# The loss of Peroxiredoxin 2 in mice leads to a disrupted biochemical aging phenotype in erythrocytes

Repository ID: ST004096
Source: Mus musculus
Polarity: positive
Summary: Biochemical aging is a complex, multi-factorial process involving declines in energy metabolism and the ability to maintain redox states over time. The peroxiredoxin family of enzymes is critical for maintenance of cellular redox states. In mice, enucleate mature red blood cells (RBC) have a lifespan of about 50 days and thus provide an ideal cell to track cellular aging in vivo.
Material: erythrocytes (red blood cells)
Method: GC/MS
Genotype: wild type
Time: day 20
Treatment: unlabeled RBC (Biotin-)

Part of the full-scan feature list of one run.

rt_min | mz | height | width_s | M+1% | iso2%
15.63 | 251.1 | 7.7e4 | 2 | - | -
15.63 | 204.9 | 7.5e4 | 1 | - | -
15.63 | 203.2 | 6.6e4 | 5 | - | -
15.64 | 340.5 | 1.1e5 | 4 | - | -
15.64 | 250.1 | 7.4e4 | 1 | - | -
15.64 | 253.1 | 7.2e4 | 1 | - | -
15.64 | 195.2 | 6.3e4 | 1 | - | -
15.64 | 145.3 | 6.1e4 | 2 | - | -
15.65 | 192.0 | 1.5e5 | 2 | - | -
15.65 | 340.1 | 1.3e5 | 4 | - | -
15.65 | 145.8 | 7.4e4 | 3 | - | -
15.66 | 280.3 | 1.0e5 | 2 | - | -
15.66 | 72.4 | 1.9e5 | 4 | - | -
15.66 | 192.7 | 1.9e5 | 2 | - | -
15.66 | 146.6 | 1.7e5 | 1 | - | -
15.66 | 131.1 | 6.9e4 | 3 | - | -
15.66 | 176.2 | 6.0e4 | 3 | - | -
15.66 | 132.2 | 6.3e4 | 2 | - | -
15.67 | 78.0 | 7.4e4 | 3 | - | -
15.67 | 401.1 | 7.3e4 | 3 | - | -
15.67 | 315.0 | 6.7e4 | 1 | - | -
15.67 | 489.3 | 6.7e4 | 1 | - | -
15.68 | 192.1 | 1.2e5 | 3 | - | -
15.68 | 343.1 | 1.6e5 | 8 | - | -
15.68 | 326.1 | 9.1e4 | 5 | - | -
15.68 | 356.2 | 6.0e4 | 5 | - | -
15.69 | 328.1 | 6.8e4 | 2 | - | -
15.69 | 357.1 | 6.6e4 | 2 | - | -
15.69 | 249.1 | 1.0e5 | 5 | - | -
15.69 | 222.2 | 6.9e4 | 2 | - | -
15.70 | 149.1 | 1.0e5 | 2 | - | -
15.70 | 117.1 | 8.1e4 | 1 | - | -
15.71 | 355.3 | 1.5e5 | 5 | - | -
15.71 | 280.3 | 1.1e5 | 3 | - | -
15.72 | 77.0 | 9.1e4 | 3 | - | -
15.72 | 132.1 | 8.0e4 | 1 | - | -
15.72 | 268.1 | 6.5e4 | 5 | - | -
15.72 | 95.3 | 8.9e4 | 1 | - | -
15.72 | 264.4 | 6.3e4 | 1 | - | -
15.73 | 135.1 | 1.2e5 | 4 | - | -
15.74 | 431.1 | 6.1e4 | 2 | - | -
15.74 | 219.1 | 6.4e4 | 2 | - | -
15.75 | 192.5 | 7.8e4 | 2 | - | -
15.75 | 71.8 | 7.2e4 | 4 | - | -
15.75 | 77.7 | 6.5e4 | 2 | - | -
15.75 | 69.1 | 6.0e4 | 6 | - | -
15.75 | 132.7 | 1.3e5 | 2 | - | -
15.75 | 204.0 | 9.6e4 | 2 | - | -
15.75 | 429.5 | 8.7e4 | 2 | - | -
15.75 | 210.2 | 7.2e4 | 3 | - | -
15.75 | 95.1 | 7.0e4 | 2 | - | -
15.76 | 328.1 | 6.4e4 | 2 | - | -
15.76 | 279.5 | 6.3e4 | 1 | - | -
15.76 | 220.5 | 6.0e4 | 5 | - | -
15.77 | 145.0 | 6.1e4 | 2 | - | -
15.77 | 401.1 | 6.4e4 | 4 | - | -
15.78 | 146.6 | 2.1e5 | 1 | - | -
15.78 | 355.0 | 2.1e5 | 4 | - | -
15.78 | 146.2 | 9.1e4 | 2 | - | -
15.78 | 204.8 | 8.3e4 | 5 | - | -
15.78 | 163.1 | 7.5e4 | 6 | - | -
15.78 | 430.3 | 1.0e5 | 2 | - | -
15.78 | 102.8 | 7.8e4 | 2 | - | -
15.79 | 148.7 | 8.1e4 | 4 | - | -
15.80 | 77.2 | 6.9e4 | 1 | - | -
15.80 | 357.2 | 6.4e4 | 1 | 28 | -
15.80 | 132.1 | 6.3e4 | 2 | - | -
15.80 | 265.1 | 1.5e5 | 2 | - | -
15.80 | 326.0 | 9.6e4 | 4 | - | -
15.80 | 417.0 | 6.5e4 | 1 | - | -
15.80 | 295.1 | 6.3e4 | 4 | - | -
15.80 | 340.2 | 8.6e4 | 4 | - | -
15.80 | 195.0 | 8.5e4 | 2 | - | -
15.80 | 71.8 | 6.5e4 | 1 | - | -
15.81 | 280.6 | 2.4e5 | 5 | - | -
15.81 | 428.8 | 1.1e5 | 3 | - | -
15.81 | 96.9 | 7.6e4 | 2 | - | -
15.81 | 134.2 | 7.8e4 | 2 | - | -
15.81 | 194.1 | 7.3e4 | 4 | - | -
15.82 | 95.3 | 6.4e4 | 1 | - | -
15.82 | 115.1 | 6.6e4 | 2 | - | -
15.83 | 202.8 | 6.2e4 | 2 | - | -
15.83 | 311.6 | 1.2e5 | 1 | - | -
15.84 | 355.3 | 1.3e5 | 3 | - | -
15.84 | 146.4 | 1.1e5 | 2 | - | -
15.84 | 119.1 | 8.1e4 | 4 | - | -
15.84 | 130.8 | 7.0e4 | 2 | - | -
15.85 | 415.2 | 1.1e5 | 3 | - | -
15.85 | 72.4 | 2.3e5 | 4 | - | -
15.85 | 325.1 | 2.0e5 | 4 | - | -
15.85 | 269.1 | 6.2e4 | 2 | - | -
15.86 | 279.4 | 7.0e4 | 1 | - | -
15.87 | 340.3 | 9.5e4 | 1 | - | -
15.87 | 71.2 | 7.4e4 | 2 | - | -
15.87 | 327.3 | 1.1e5 | 2 | - | -
15.87 | 194.1 | 9.0e4 | 2 | - | -
15.87 | 265.7 | 8.9e4 | 1 | - | -
15.87 | 249.0 | 8.8e4 | 3 | - | -
15.87 | 145.2 | 7.4e4 | 3 | - | -
15.88 | 219.3 | 7.8e4 | 2 | - | -
15.88 | 117.0 | 7.6e4 | 1 | - | -
15.88 | 324.5 | 6.9e4 | 1 | - | -
15.88 | 78.1 | 6.7e4 | 1 | - | -
15.88 | 128.7 | 6.5e4 | 3 | - | -
15.88 | 89.1 | 6.0e4 | 1 | - | -
15.88 | 165.1 | 8.6e4 | 1 | - | -
15.88 | 313.3 | 6.1e4 | 2 | - | -
15.89 | 295.1 | 6.5e4 | 2 | 23 | -
15.89 | 430.2 | 1.0e5 | 6 | - | -
15.89 | 268.1 | 7.3e4 | 4 | - | -
15.90 | 312.3 | 1.4e5 | 2 | - | -
15.90 | 129.1 | 7.8e4 | 3 | - | -
15.90 | 339.5 | 6.4e4 | 2 | - | -
15.90 | 205.4 | 1.7e5 | 9 | - | -
15.90 | 356.1 | 8.0e4 | 2 | - | -
15.90 | 71.9 | 7.2e4 | 7 | - | -
15.90 | 431.2 | 7.1e4 | 3 | - | -
15.91 | 131.0 | 8.9e4 | 3 | - | -
15.91 | 134.1 | 6.8e4 | 2 | - | -
15.91 | 339.9 | 6.2e4 | 2 | - | -
15.92 | 249.2 | 8.1e4 | 3 | - | -
15.92 | 253.2 | 7.5e4 | 1 | - | -
15.92 | 222.2 | 6.6e4 | 2 | - | -
15.92 | 295.1 | 6.9e4 | 1 | - | -
15.92 | 77.0 | 6.0e4 | 2 | - | -
15.93 | 431.2 | 7.7e4 | 1 | - | -
15.93 | 340.5 | 1.7e5 | 1 | - | -
15.93 | 96.8 | 6.2e4 | 1 | - | -
15.93 | 316.6 | 6.2e4 | 2 | - | -
15.94 | 163.1 | 9.5e4 | 2 | 10 | -
15.94 | 219.0 | 6.0e4 | 2 | - | -
15.94 | 205.8 | 1.9e5 | 5 | - | -
15.94 | 221.1 | 1.9e5 | 14 | - | -
15.95 | 324.8 | 1.7e5 | 2 | - | -
15.95 | 251.2 | 8.4e4 | 2 | - | -
15.95 | 430.1 | 8.0e4 | 1 | - | -
15.95 | 116.9 | 8.7e4 | 1 | - | -
15.95 | 279.0 | 6.9e4 | 2 | - | -
15.96 | 146.6 | 1.9e5 | 2 | - | -
15.96 | 264.9 | 1.1e5 | 3 | - | -
15.97 | 96.3 | 1.0e5 | 3 | - | -
15.97 | 119.1 | 7.2e4 | 3 | - | -
15.97 | 309.4 | 6.6e4 | 2 | - | -
15.97 | 133.1 | 2.7e5 | 17 | - | -
15.97 | 297.4 | 8.4e4 | 1 | 26 | -
15.98 | 177.0 | 1.1e5 | 2 | - | -
15.98 | 203.9 | 8.4e4 | 2 | - | -
15.98 | 268.2 | 8.6e4 | 3 | - | -
15.98 | 130.9 | 7.4e4 | 1 | - | -
15.98 | 89.0 | 6.4e4 | 2 | - | -
15.98 | 178.0 | 6.1e4 | 2 | - | -
15.99 | 280.5 | 1.8e5 | 3 | - | -
16.00 | 96.9 | 8.6e4 | 2 | - | -
16.00 | 78.1 | 6.3e4 | 2 | - | -
16.00 | 176.2 | 5.9e4 | 3 | - | -
16.00 | 72.4 | 2.5e5 | 1 | - | -
16.00 | 190.2 | 7.8e4 | 4 | - | -
16.00 | 326.2 | 1.0e5 | 3 | - | -
16.00 | 177.0 | 9.4e4 | 1 | - | -
16.00 | 145.4 | 6.9e4 | 2 | - | -
16.00 | 131.2 | 5.9e4 | 3 | - | -
16.01 | 340.4 | 1.7e5 | 3 | - | -
16.02 | 251.0 | 1.0e5 | 7 | - | -
16.02 | 269.1 | 5.9e4 | 3 | - | -
16.02 | 249.2 | 1.2e5 | 1 | - | -
16.02 | 192.4 | 1.0e5 | 2 | - | -
16.02 | 328.0 | 9.4e4 | 2 | - | -
16.03 | 279.4 | 9.5e4 | 1 | - | -
16.03 | 149.2 | 9.2e4 | 2 | - | -
16.03 | 210.1 | 8.4e4 | 1 | - | -
16.04 | 163.0 | 8.2e4 | 1 | - | -
16.04 | 251.2 | 7.0e4 | 5 | - | -
16.05 | 266.3 | 6.9e4 | 3 | - | -
16.05 | 219.4 | 6.2e4 | 2 | - | -
16.05 | 401.1 | 7.1e4 | 2 | - | -
16.05 | 146.4 | 1.1e5 | 3 | - | -
16.05 | 134.7 | 6.2e4 | 2 | - | -
16.06 | 95.4 | 7.4e4 | 2 | - | -
16.06 | 327.3 | 8.8e4 | 1 | - | -
16.06 | 250.0 | 7.6e4 | 2 | - | -
16.06 | 324.6 | 6.4e4 | 2 | - | -
16.06 | 203.5 | 6.0e4 | 2 | - | -
16.07 | 356.0 | 8.3e4 | 2 | - | -
16.07 | 132.1 | 5.9e4 | 3 | - | -
16.07 | 328.1 | 6.8e4 | 3 | - | -
16.07 | 311.1 | 6.1e4 | 4 | - | -
16.08 | 248.6 | 6.7e4 | 2 | - | -
16.09 | 72.3 | 1.8e5 | 2 | - | -
16.09 | 220.4 | 8.1e4 | 2 | - | -
16.10 | 490.3 | 6.7e4 | 2 | - | -
16.10 | 205.4 | 2.2e5 | 2 | - | -
16.10 | 280.4 | 1.7e5 | 1 | - | -
16.10 | 95.4 | 7.5e4 | 2 | - | -
16.10 | 103.1 | 6.5e4 | 4 | - | -
16.10 | 58.3 | 6.0e4 | 2 | - | -
16.10 | 356.2 | 6.6e4 | 3 | - | -
16.10 | 278.2 | 6.5e4 | 2 | - | -
16.11 | 430.1 | 9.0e4 | 3 | - | -
16.11 | 96.8 | 7.0e4 | 1 | - | -
16.11 | 338.9 | 8.4e4 | 1 | - | -
